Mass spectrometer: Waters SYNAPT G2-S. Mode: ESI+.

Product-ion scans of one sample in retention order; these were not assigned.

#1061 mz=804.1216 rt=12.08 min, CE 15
184.0739:1000|507.2260:160|517.3378:144|537.6689:197|661.4131:243|702.1885:241|766.0652:203|779.2305:239|793.7028:182|799.5204:172

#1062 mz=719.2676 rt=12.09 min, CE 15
184.0732:553|411.2599:498|416.2600:453|442.0218:498|592.3703:447|650.4290:453|659.4796:1000|660.4789:640|697.4396:598|702.2348:447

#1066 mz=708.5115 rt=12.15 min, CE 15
439.2002:411|495.2628:1000|495.2730:336|496.2693:487|551.3257:481|607.3851:303|607.3981:265|608.4010:230|663.4512:631|664.4509:252

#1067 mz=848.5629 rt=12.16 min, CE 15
531.3508:63|547.6962:81|601.8770:63|666.4914:83|686.0317:90|732.4938:82|770.6491:62|789.4849:600|790.4804:194|848.5609:1000

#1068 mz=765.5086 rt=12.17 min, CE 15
539.3264:814|560.0919:887|562.3362:845|582.3549:701|700.1023:670|726.6999:773|733.4651:845|740.1710:949|741.1942:1000|754.1259:763

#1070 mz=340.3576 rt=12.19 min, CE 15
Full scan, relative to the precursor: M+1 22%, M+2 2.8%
340.3577:1000

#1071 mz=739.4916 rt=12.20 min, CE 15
83.0499:602|415.2547:676|520.8002:602|526.8351:750|563.0472:760|610.8809:750|616.0505:611|703.1766:583|729.7510:602|733.0590:1000

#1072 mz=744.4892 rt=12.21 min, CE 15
184.0739:1000|189.1504:290|392.4691:260|460.8749:343|467.4576:320|515.3148:264|555.3403:267|561.5065:362|624.5906:384|706.9729:362

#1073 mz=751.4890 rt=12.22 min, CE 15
390.7412:742|484.7960:452|524.3398:360|586.3712:468|599.3684:462|600.1173:382|718.0949:581|736.9907:419|737.6682:532|751.4982:1000

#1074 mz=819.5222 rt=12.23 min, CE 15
184.0749:1000|585.9177:514|653.7686:521|665.7429:494|692.1024:501|696.4799:475|718.8210:787|781.6884:514|808.1275:566|816.3329:527

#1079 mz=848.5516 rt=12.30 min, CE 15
184.0717:92|665.4845:167|666.4992:124|681.7025:131|723.4844:129|782.5680:480|789.4797:907|791.4904:225|846.7939:143|848.5562:1000

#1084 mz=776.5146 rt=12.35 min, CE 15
423.8827:445|469.4852:436|477.7862:445|589.1039:1000|589.1596:455|628.3853:482|660.7112:527|732.4713:736|749.4299:736|762.4900:600
